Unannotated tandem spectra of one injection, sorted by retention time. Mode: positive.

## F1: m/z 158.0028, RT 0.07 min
# mass/charge,Rel. Int.
55.9348,0.04
78.9971,0.09
97.0076,0.40
106.9919,0.46
125.0024,1.00
128.9506,0.05
135.9452,0.02
146.9612,0.03

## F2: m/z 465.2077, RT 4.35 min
# mass/charge,Rel. Int.
81.0700,0.08
85.0285,0.11
89.0596,0.08
95.0854,0.10
121.1011,0.08
213.1637,0.08
253.1949,0.10
411.2900,0.11
429.2997,0.08
465.2041,1.00

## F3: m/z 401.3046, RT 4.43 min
# mass/charge,Rel. Int.
81.0700,0.43
93.0697,0.42
95.0854,0.41
107.0853,0.40
119.0854,0.35
133.1011,0.41
145.1009,0.39
159.1168,0.41
253.1946,0.35
401.3045,1.00

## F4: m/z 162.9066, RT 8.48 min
# mass/charge,Rel. Int.
105.0334,1.00
135.0933,0.09

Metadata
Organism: Homo sapiens
Acquired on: Q Exactive
Study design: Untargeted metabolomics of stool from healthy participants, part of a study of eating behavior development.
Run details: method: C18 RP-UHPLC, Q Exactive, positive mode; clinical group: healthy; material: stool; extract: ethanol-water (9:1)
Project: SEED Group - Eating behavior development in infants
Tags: Metabolomics
